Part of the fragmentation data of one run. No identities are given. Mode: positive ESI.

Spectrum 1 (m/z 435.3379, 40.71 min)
86.0828 19; 127.0846 53; 128.1150 26; 141.0147 48; 142.1153 28; 277.1409 38; 290.2061 23; 291.2164 28; 294.2473 18; 295.1818 36; 323.0850 29; 375.3044 31; 377.3713 61; 417.4947 100

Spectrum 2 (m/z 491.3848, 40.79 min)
137.9843 7; 270.1823 5; 277.2989 5; 371.3136 4; 417.4463 11; 431.4596 18; 433.5261 10; 434.4413 14; 435.4169 17; 445.4999 4; 455.2870 11; 461.3402 6; 473.4883 100; 474.5716 14

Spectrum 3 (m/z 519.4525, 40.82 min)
253.1791 3; 363.2586 3; 364.4336 11; 365.3685 11; 405.4731 13; 406.3833 57; 407.4089 100; 447.4620 4; 459.2969 5; 461.5095 5; 463.4169 4; 501.5670 26; 502.5328 4; 503.4802 4

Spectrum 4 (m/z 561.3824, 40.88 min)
231.0812 15; 487.5038 13; 501.4014 65; 502.0339 14; 503.4892 38; 505.2025 38; 515.5354 14; 516.4913 23; 519.7497 14; 525.6503 17; 529.5530 15; 542.5915 17; 543.5565 100; 544.5922 30

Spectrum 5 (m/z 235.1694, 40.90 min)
85.0635 3; 118.0840 100; 137.0578 3; 161.1612 11; 179.1906 12; 189.1456 8; 193.1085 6; 217.1378 40; 218.1768 3

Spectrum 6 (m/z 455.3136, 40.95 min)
216.1789 45; 217.1397 18; 315.1487 100; 329.1722 100; 357.3593 21; 370.2648 12; 395.3578 37; 397.2846 24; 413.4073 36; 419.2978 17; 427.3974 15; 437.3610 87; 438.4047 49; 439.1589 16

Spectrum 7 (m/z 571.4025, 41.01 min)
262.1661 12; 323.0855 14; 419.4105 25; 421.2786 13; 439.3053 16; 497.4454 13; 511.4506 37; 512.6969 14; 513.4006 20; 536.4552 13; 552.5726 21; 553.4871 100; 554.5087 34; 563.0065 49

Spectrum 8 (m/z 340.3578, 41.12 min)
128.9534 1; 340.3575 100

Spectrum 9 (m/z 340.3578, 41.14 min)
89.0565 14; 136.1008 17; 172.1903 17; 178.1898 15; 228.0924 31; 239.1030 23; 248.2289 15; 269.0937 22; 282.3312 15; 305.3598 19; 311.2635 43; 322.2929 100; 323.3277 90; 325.1043 42

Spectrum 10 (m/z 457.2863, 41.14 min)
171.0056 2; 171.1135 1; 203.1391 2; 315.1563 3; 316.1608 5; 329.1710 2; 330.1754 4; 345.1611 5; 355.0728 1; 356.0383 1; 357.2741 1; 401.2239 39; 457.2824 100

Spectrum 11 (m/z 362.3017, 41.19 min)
155.0851 74; 177.8403 57; 227.2137 60; 232.0924 66; 279.9265 65; 344.3300 100

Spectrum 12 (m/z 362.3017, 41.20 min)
85.1217 25; 90.9751 17; 101.1289 19; 219.1877 16; 250.1482 29; 251.2292 56; 260.1890 23; 272.3093 18; 281.2379 19; 302.2597 37; 303.1798 17; 306.0877 22; 344.3369 96; 345.3532 100

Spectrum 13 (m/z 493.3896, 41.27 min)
179.0363 4; 270.2446 5; 327.2388 6; 349.3516 11; 408.1696 5; 409.0644 4; 433.3819 37; 434.3787 6; 435.2914 14; 437.6511 6; 448.5458 10; 457.5597 14; 475.5408 100; 476.4718 22

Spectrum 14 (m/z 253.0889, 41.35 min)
109.1367 10; 111.0204 10; 125.1143 7; 139.1723 8; 151.1904 20; 161.0884 17; 179.1926 8; 193.1762 18; 195.1138 36; 209.1510 6; 211.0692 15; 217.2019 25; 224.9166 9; 235.2728 100

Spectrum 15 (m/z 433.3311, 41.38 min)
85.0872 48; 99.0450 23; 127.0702 79; 141.0778 87; 149.0596 11; 166.9702 3; 275.1180 87; 287.9240 3; 289.1233 100; 293.1671 38; 307.2164 38; 415.4851 4

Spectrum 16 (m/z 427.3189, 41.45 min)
129.0653 13; 185.1230 19; 203.1113 7; 217.1591 15; 269.1868 100; 287.3463 12; 297.3621 9; 307.2929 32; 315.3555 21; 345.1859 6; 367.3133 7; 369.3573 6; 409.3690 30; 410.4724 14

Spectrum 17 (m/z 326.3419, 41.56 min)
127.0195 13; 132.1627 8; 219.0249 10; 240.2316 10; 240.9642 12; 250.9738 100; 256.2692 8; 265.9572 12; 267.1165 18; 280.2943 8; 281.2422 11; 308.2949 39; 309.2836 38; 318.3746 11

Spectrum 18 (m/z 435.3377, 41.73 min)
85.0303 34; 99.0429 17; 127.0237 34; 128.1257 29; 141.0769 77; 142.0918 48; 276.2225 53; 277.2103 52; 289.1734 33; 290.2168 69; 291.1768 57; 309.2482 26; 377.3949 38; 417.4432 100

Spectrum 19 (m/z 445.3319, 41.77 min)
85.0719 12; 99.1105 6; 139.0457 39; 141.0992 24; 149.0749 7; 166.9981 6; 287.1804 9; 289.2225 34; 305.2920 17; 307.1830 100; 427.4230 32; 428.4706 14; 429.1494 79; 436.7137 6

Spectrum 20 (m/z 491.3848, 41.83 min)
123.0906 8; 223.2417 6; 378.4525 8; 417.3755 10; 431.3505 19; 433.3849 15; 434.5038 9; 435.4602 7; 446.4916 20; 447.4568 5; 463.7214 14; 473.4421 100; 474.4576 15; 482.8243 14

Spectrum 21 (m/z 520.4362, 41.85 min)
131.0415 4; 206.1768 3; 281.2666 4; 382.3551 5; 390.4590 5; 398.4577 3; 446.6923 16; 462.5279 9; 474.4659 6; 484.4734 3; 501.5578 4; 502.4980 39; 503.5698 100; 511.7943 13

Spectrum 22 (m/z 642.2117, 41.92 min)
281.1032 13; 355.0652 100; 357.9871 28; 371.1604 54; 395.9250 14; 445.2149 20; 557.4295 13; 577.2762 16; 593.3392 56; 606.5288 14; 607.2403 15; 623.6553 49; 624.6303 42; 625.4987 25

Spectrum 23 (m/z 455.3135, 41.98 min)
175.0237 11; 245.2188 11; 281.1009 11; 315.2319 99; 329.1896 72; 397.4890 13; 408.4540 9; 413.5003 29; 423.4629 12; 436.4689 42; 437.4305 100; 438.4290 42; 439.4637 10; 446.9156 22

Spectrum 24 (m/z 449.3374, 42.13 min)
123.0261 17; 141.9978 4; 151.0378 6; 165.1849 5; 179.0260 5; 193.1037 4; 207.0869 6; 265.1674 5; 388.9863 10; 391.3513 9; 393.0801 11; 404.3280 12; 413.3907 5; 431.3708 100

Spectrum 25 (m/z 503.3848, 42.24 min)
238.9411 13; 362.4459 10; 377.2784 8; 383.2360 8; 386.6844 9; 415.4697 18; 418.2450 9; 433.4259 8; 443.2737 23; 445.6559 18; 467.4645 11; 481.2524 8; 485.4667 100; 486.4398 56

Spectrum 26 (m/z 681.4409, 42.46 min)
337.3146 23; 395.1888 23; 399.2956 20; 425.3723 22; 443.8431 26; 519.4385 23; 569.4729 19; 593.5992 20; 596.6224 42; 623.5298 100; 636.6959 22; 663.0233 39; 663.7701 84; 664.6688 29

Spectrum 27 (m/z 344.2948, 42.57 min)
106.1373 14; 211.0088 5; 240.2752 8; 241.3065 29; 298.3055 6; 300.2484 3; 302.2975 7; 308.2608 7; 310.3834 4; 321.0936 9; 326.3809 24; 327.2483 100; 329.3109 21; 330.2749 8

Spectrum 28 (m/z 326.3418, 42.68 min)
85.0785 8; 181.1210 8; 244.2398 7; 245.0410 8; 250.9981 100; 263.2921 8; 266.2327 18; 267.1158 45; 281.2217 12; 283.3177 7; 284.3073 16; 290.3605 17; 308.3251 64; 309.2542 32

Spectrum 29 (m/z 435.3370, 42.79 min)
85.0832 21; 127.0444 36; 128.0742 37; 141.0100 37; 142.0874 31; 275.1532 19; 276.1582 53; 277.1252 53; 290.2375 41; 291.1922 46; 295.1607 21; 323.0813 18; 377.4464 34; 417.4104 100

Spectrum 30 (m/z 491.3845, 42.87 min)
123.0552 3; 165.0800 4; 179.1686 4; 239.2466 4; 319.3406 3; 433.4759 7; 434.4748 5; 435.7664 4; 446.4536 14; 455.4805 14; 473.4186 100; 474.4029 21; 480.9508 6; 483.2542 5

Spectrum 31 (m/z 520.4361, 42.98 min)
310.2726 4; 324.3698 7; 362.4237 5; 374.3358 5; 443.4420 6; 444.3240 5; 462.4167 10; 475.4094 7; 484.4471 8; 485.4216 12; 502.5360 76; 503.4687 100; 510.9233 5; 512.3889 13

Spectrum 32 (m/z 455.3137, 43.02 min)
155.0891 8; 217.0687 14; 233.1871 7; 251.1893 8; 315.2788 37; 329.2154 32; 357.3231 15; 395.3518 22; 399.1470 11; 413.3354 10; 419.3403 19; 437.4313 100; 438.4457 56; 443.3958 7

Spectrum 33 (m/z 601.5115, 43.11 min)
203.1710 11; 270.3251 5; 313.3186 46; 314.3030 100; 315.3435 61; 471.4300 5; 475.3974 5; 496.6866 10; 541.4999 7; 543.5061 8; 558.4980 4; 583.6208 23; 584.5228 26; 593.0693 11

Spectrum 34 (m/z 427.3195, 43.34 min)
111.0203 9; 129.0028 15; 185.1425 7; 203.2583 10; 217.1783 12; 259.3179 6; 269.3077 100; 287.2019 14; 315.3070 33; 367.3489 10; 369.4236 7; 371.3302 14; 409.3785 94; 410.3834 18

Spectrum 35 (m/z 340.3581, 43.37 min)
84.9775 27; 99.1379 16; 113.1498 25; 151.1418 31; 209.1201 61; 269.0763 16; 280.1540 21; 282.2396 15; 298.3257 19; 308.3730 30; 312.3396 36; 322.3383 100; 323.3430 16; 324.3542 19

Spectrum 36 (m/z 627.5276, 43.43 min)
171.1809 3; 203.1887 3; 204.1698 4; 227.2094 3; 269.2673 7; 339.3279 48; 340.3710 100; 341.3632 72; 469.5526 2; 538.5203 2; 567.5685 4; 569.4919 4; 609.6141 9; 610.7047 4

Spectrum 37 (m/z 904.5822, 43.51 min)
287.0554 100; 339.1920 21; 353.3631 18; 599.8685 19; 625.6902 31; 626.6754 37; 742.6412 22; 770.6298 17; 778.8795 31; 784.7178 18; 846.7960 22; 879.6039 29; 886.8376 57; 887.9709 23

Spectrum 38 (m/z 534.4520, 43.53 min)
140.0470 8; 414.3690 14; 434.4869 8; 435.3602 6; 474.7014 31; 476.3661 7; 497.7845 6; 499.5103 6; 502.5950 9; 516.4913 100; 517.5057 60; 524.9607 7; 526.3442 12; 526.9569 7

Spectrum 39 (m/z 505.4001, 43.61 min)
237.2362 9; 295.2610 5; 335.3282 7; 360.6687 6; 431.4987 13; 433.2544 6; 445.4864 20; 447.4564 9; 463.3262 5; 486.6521 12; 487.5287 100; 488.3967 18; 489.6638 6; 497.0177 27

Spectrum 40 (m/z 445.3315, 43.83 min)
81.0432 10; 83.1061 12; 85.0166 9; 139.0346 98; 141.0255 58; 148.9914 8; 287.1189 55; 289.1902 64; 305.1642 21; 307.1905 69; 389.3604 34; 399.4645 6; 427.4539 32; 429.0324 100

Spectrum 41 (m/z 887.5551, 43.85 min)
245.2142 4; 269.1965 7; 340.3927 7; 441.3542 3; 455.4965 18; 469.4250 5; 625.8362 22; 626.6412 38; 627.5869 100; 725.5181 4; 803.8001 4; 827.6296 5; 852.6469 4; 869.6754 4

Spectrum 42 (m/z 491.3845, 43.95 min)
109.0123 8; 319.3817 5; 339.2357 6; 417.0626 6; 419.5131 5; 431.4571 36; 433.4491 5; 445.3259 5; 446.4091 22; 447.3857 8; 455.5241 9; 473.4519 100; 474.5211 15; 483.1466 11

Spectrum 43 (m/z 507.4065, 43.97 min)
132.0742 8; 243.0374 7; 253.2468 11; 271.1188 9; 431.5202 10; 447.3281 18; 448.4185 17; 465.6928 6; 471.5208 11; 477.4567 9; 488.7560 21; 489.5469 100; 490.4263 29; 495.4761 8

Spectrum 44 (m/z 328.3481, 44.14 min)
111.0544 13; 188.1717 9; 230.2882 12; 242.2725 16; 251.1314 100; 252.0817 43; 253.0102 32; 267.3347 31; 269.2200 18; 283.3119 32; 292.3503 23; 298.3457 88; 299.9942 10; 311.3277 56

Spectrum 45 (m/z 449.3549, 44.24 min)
85.0578 47; 86.0584 18; 99.0733 35; 100.0804 21; 141.0672 100; 142.0634 97; 143.0751 25; 289.2499 27; 290.2352 56; 291.2219 58; 307.2764 31; 308.2183 86; 309.2054 90; 431.4173 36

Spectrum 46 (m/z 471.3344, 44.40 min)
171.0059 4; 172.0086 2; 189.0156 2; 329.1725 18; 330.1760 35; 331.1787 8; 471.3355 100

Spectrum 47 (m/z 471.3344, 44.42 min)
203.1801 8; 215.0611 8; 270.2664 7; 329.2340 23; 330.2333 100; 331.2310 43; 373.2250 7; 384.4294 7; 411.4177 20; 413.4058 12; 415.3566 9; 429.3183 9; 453.4878 45; 454.4216 21

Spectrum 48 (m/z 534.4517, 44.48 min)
199.1264 33; 263.1519 8; 272.3425 8; 296.1969 14; 439.5242 7; 474.4900 26; 476.6811 13; 499.7077 13; 504.6663 9; 516.4943 100; 517.5540 77; 519.6903 10; 525.3367 7; 525.9548 20

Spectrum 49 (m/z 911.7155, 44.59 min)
295.2348 8; 313.2856 6; 369.3043 11; 581.3517 5; 649.6598 5; 651.6865 100; 654.6926 6; 702.0825 5; 826.7870 17; 827.5900 9; 853.5066 7; 873.2791 5; 875.4378 7; 876.0858 5

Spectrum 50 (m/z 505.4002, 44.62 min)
151.1797 8; 261.2550 11; 377.3684 10; 393.0352 10; 445.4951 35; 447.4803 20; 459.7834 12; 460.7094 11; 469.5385 29; 478.6501 8; 486.6976 17; 487.5906 100; 488.5601 16; 497.1897 20

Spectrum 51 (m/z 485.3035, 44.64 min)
189.1969 8; 216.2148 8; 217.1010 7; 324.3940 9; 339.4170 7; 397.4109 8; 425.3705 11; 426.3922 9; 427.3682 23; 429.4566 10; 449.3257 10; 450.3115 13; 467.4984 100; 468.5471 38

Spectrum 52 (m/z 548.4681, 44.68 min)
222.0153 15; 270.3217 16; 311.2857 18; 348.4191 42; 406.3073 15; 416.1963 25; 444.4019 14; 471.3082 29; 488.3560 40; 498.0109 17; 530.5190 100; 531.5797 59; 537.0554 26; 540.0190 54

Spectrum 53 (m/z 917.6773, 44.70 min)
469.3627 48; 470.3525 100; 471.4214 48; 832.8101 3

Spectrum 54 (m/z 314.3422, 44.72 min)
137.1281 4; 169.0953 3; 218.1104 3; 223.0829 5; 237.1914 5; 254.1907 16; 255.0950 4; 268.2885 8; 269.2484 4; 272.2874 7; 273.1494 11; 279.3446 3; 286.2128 3; 296.3559 100

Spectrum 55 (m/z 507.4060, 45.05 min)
132.1232 3; 241.0677 5; 243.0599 5; 271.0889 4; 319.3320 3; 433.4014 5; 448.4790 17; 449.5131 4; 451.3853 6; 457.5336 3; 471.5256 12; 475.5381 3; 489.4343 100; 490.3125 8

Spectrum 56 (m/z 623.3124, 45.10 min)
267.2227 74; 322.0033 47; 371.1497 4; 565.5027 3; 567.5082 4; 595.5079 2; 604.7098 14; 605.6961 27; 606.3140 100; 614.8685 2

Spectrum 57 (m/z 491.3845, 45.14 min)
116.0107 5; 291.2858 3; 305.0844 3; 391.3929 5; 405.7035 3; 417.3589 6; 431.4106 12; 433.4586 11; 445.4479 6; 446.3847 5; 447.4714 4; 473.5327 100; 474.4215 9; 483.0838 10

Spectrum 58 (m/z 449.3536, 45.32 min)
85.0646 34; 86.0493 16; 99.0306 27; 100.0555 16; 141.0655 100; 142.1003 74; 143.1111 18; 149.9644 7; 289.3008 36; 290.2076 83; 291.1955 97; 307.2949 14; 308.2532 33; 309.2469 38

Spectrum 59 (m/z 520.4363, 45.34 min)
264.1693 100; 447.3631 40; 457.5052 3; 460.3587 4; 462.4296 10; 464.5025 3; 475.7119 5; 479.4207 2; 485.6503 3; 488.7183 5; 492.4340 3; 501.6962 5; 502.6819 53; 503.4811 50

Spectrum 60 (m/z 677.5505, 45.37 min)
184.0735 100; 185.0770 28; 186.0778 13

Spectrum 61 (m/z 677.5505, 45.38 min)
183.9948 100; 184.9904 45; 185.9953 16; 621.5710 3; 659.6448 24; 660.5242 3; 677.5433 2

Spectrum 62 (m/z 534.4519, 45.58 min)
449.7849 7; 452.3524 7; 471.5205 12; 474.4783 18; 479.3649 7; 489.5308 12; 492.3443 8; 499.7591 15; 505.0707 7; 506.6551 9; 516.6816 100; 517.4740 45; 525.5381 48; 526.3896 21

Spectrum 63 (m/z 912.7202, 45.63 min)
269.2366 5; 630.3635 10; 651.8177 4; 652.5839 19; 724.2905 5; 727.6912 5; 740.8853 5; 825.6829 12; 827.6379 7; 836.8975 3; 841.4679 4; 853.2563 7; 855.5406 5; 912.7216 100

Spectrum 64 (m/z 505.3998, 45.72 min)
164.9554 15; 201.1672 12; 255.0310 11; 379.4142 13; 428.2750 18; 445.4697 15; 459.4540 14; 460.2280 15; 472.4650 15; 474.5295 11; 486.9402 69; 487.5712 100; 488.3990 21; 496.9039 15

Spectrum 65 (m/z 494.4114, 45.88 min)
448.4325 23; 449.3661 100; 476.4585 12; 477.4666 5

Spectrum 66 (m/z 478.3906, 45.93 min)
101.8672 2; 102.1273 5; 102.9846 19; 120.9954 100; 140.1426 4; 191.0739 10; 222.7888 2; 258.2001 2; 288.0752 3; 296.9557 2; 367.1086 7; 423.1700 6; 461.3472 3; 478.3888 3

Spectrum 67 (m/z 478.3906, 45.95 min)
433.4225 11; 460.6640 11; 461.4533 100

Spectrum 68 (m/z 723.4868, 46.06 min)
184.0730 19; 241.2511 12; 537.5670 10; 538.7014 21; 599.7537 24; 605.7783 11; 625.8138 17; 657.6989 10; 664.5886 45; 665.8002 43; 677.6313 12; 688.8647 14; 705.6407 100; 706.6637 30

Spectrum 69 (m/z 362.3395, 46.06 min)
91.9417 5; 132.1385 7; 154.1736 4; 195.7903 5; 309.0329 5; 310.8112 4; 344.3215 4; 362.3405 100

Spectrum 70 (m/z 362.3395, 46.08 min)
95.0843 12; 132.0952 19; 150.9761 15; 161.1098 9; 181.1771 8; 193.9485 19; 230.2064 19; 231.2827 17; 236.1317 14; 249.1143 10; 266.0512 13; 326.3061 40; 344.3050 100; 344.9583 11

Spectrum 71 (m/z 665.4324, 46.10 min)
553.3891 3; 591.4163 14; 609.4343 35; 647.5070 100

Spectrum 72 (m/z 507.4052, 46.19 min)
225.0361 7; 240.9812 6; 243.0963 7; 253.1615 5; 391.4515 5; 405.7532 8; 446.9821 13; 447.6793 9; 448.4422 19; 451.4630 7; 461.4822 12; 462.5277 16; 489.5721 100; 490.6662 8

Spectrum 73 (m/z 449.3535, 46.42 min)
85.0545 32; 86.0380 12; 99.0058 25; 100.1100 12; 141.0192 74; 142.0471 67; 143.0635 17; 289.1378 49; 290.1606 98; 291.1350 100; 307.1484 7; 308.1744 21; 309.2281 24; 431.3985 20

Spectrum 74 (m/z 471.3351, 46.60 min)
179.1225 8; 249.3011 8; 282.3529 11; 329.2708 53; 330.2439 73; 331.3357 30; 407.6613 16; 411.1506 23; 412.4634 32; 413.3714 27; 415.4173 23; 452.6713 14; 453.5176 100; 455.9519 14

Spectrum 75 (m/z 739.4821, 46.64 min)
314.2597 22; 471.3484 15; 503.5619 40; 556.7266 16; 566.4573 17; 596.6744 24; 608.7538 16; 641.7761 20; 680.6844 100; 693.4146 21; 694.6753 21; 703.5201 14; 710.2134 23; 721.7985 21

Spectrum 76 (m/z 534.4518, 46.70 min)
250.2771 7; 270.3030 12; 311.3239 11; 336.3712 9; 434.1604 8; 447.4251 24; 449.3760 11; 498.9932 8; 501.3907 7; 506.5788 11; 515.5612 11; 516.6183 100; 517.6323 35; 525.7082 23

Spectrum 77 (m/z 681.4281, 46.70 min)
439.2047 5; 457.1780 10; 479.2340 5; 481.2135 13; 495.2695 9; 513.2407 100; 535.2977 22; 537.2761 30; 569.3027 78; 591.3596 24; 593.3395 17; 625.3665 20; 647.4229 16; 681.4316 3

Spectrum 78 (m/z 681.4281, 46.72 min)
569.3788 24; 591.5064 5; 625.4731 100; 647.6292 11

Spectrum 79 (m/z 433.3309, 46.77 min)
85.0432 40; 99.1103 21; 118.1463 6; 127.0448 75; 141.1546 78; 149.0346 30; 275.1105 100; 289.1426 99; 293.1724 31; 307.1683 24; 321.0569 11; 415.4018 44; 416.4272 19; 425.0685 7

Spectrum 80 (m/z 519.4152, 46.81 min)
311.3349 5; 361.4102 7; 363.3073 10; 406.4339 5; 407.3460 10; 419.1294 15; 429.9969 5; 459.3565 11; 461.3640 16; 463.3798 100; 501.5716 84; 502.4660 12; 508.1209 9; 511.0416 8

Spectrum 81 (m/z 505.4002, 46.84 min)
109.0709 21; 130.1743 21; 249.1674 23; 267.3340 30; 289.3267 21; 318.3383 21; 397.7786 44; 403.9950 27; 443.6781 41; 445.5350 80; 448.7182 30; 459.5151 100; 461.4937 59; 488.7221 35

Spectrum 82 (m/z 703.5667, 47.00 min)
184.0013 100; 184.9905 27; 186.0059 12; 685.7348 12

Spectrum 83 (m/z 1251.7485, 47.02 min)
731.4391 3; 884.7914 32; 885.7661 100; 886.7482 46; 1046.9491 11; 1047.8661 73; 1048.8196 26

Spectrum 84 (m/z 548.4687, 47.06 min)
265.2364 9; 310.7360 9; 391.3930 12; 457.3098 8; 461.3836 9; 485.5164 8; 488.3261 20; 489.2952 14; 490.2229 11; 497.3773 10; 502.8882 15; 530.5214 97; 531.5312 100; 540.0459 15

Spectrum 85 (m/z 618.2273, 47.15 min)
306.3065 9; 466.4546 14; 504.6699 11; 544.5547 19; 545.5558 10; 557.5701 33; 558.8174 32; 562.4531 15; 571.5302 11; 572.6612 20; 583.3680 15; 599.6185 100; 600.5963 49; 601.3450 25

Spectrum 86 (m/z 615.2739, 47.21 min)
239.2006 32; 240.2018 15; 241.2050 10; 340.0606 8; 341.0333 5; 342.1319 16; 595.5664 2; 596.9863 13; 598.1959 100

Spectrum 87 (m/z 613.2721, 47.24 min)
239.1784 47; 340.0173 25; 594.2810 3; 596.1559 100

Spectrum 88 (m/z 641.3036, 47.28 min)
311.2379 26; 353.4349 28; 354.3929 41; 355.3017 28; 368.3922 26; 483.4290 26; 517.5826 100; 551.7599 27; 581.4745 37; 585.5748 29; 595.5743 28; 622.6136 28; 623.5989 98; 624.5550 55

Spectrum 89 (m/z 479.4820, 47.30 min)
109.0505 54; 111.0180 40; 123.0465 58; 125.0495 38; 137.0641 38; 139.0556 27; 140.0868 29; 151.0791 68; 165.0912 36; 179.1284 25; 191.2194 18; 193.1595 62; 443.5222 50; 461.5348 100

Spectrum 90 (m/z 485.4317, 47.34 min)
299.3137 7; 344.2965 6; 357.4334 12; 359.4056 9; 373.2937 14; 410.4678 7; 425.4980 14; 427.4716 13; 429.3451 100; 430.4688 19; 466.7118 11; 467.5184 62; 468.5545 46; 477.0226 8

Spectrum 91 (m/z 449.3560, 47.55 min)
85.0268 24; 86.0840 12; 141.0889 63; 142.0822 48; 143.1295 12; 148.9262 15; 150.0135 9; 289.1833 36; 290.1407 100; 291.1580 94; 308.2218 17; 309.1554 22; 430.2166 28; 431.4572 35

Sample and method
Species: Homo sapiens
Instrument: LTQ Orbitrap Velos
Study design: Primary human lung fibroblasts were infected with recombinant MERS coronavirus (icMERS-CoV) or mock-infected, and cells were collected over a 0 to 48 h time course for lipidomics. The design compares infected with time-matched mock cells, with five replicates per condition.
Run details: method: lipidomics LC-MS/MS, positive mode, HSS T3, LTQ Orbitrap Velos; material: primary lung fibroblasts; treatment: icMERS-CoV infection; time: 0 h
Project: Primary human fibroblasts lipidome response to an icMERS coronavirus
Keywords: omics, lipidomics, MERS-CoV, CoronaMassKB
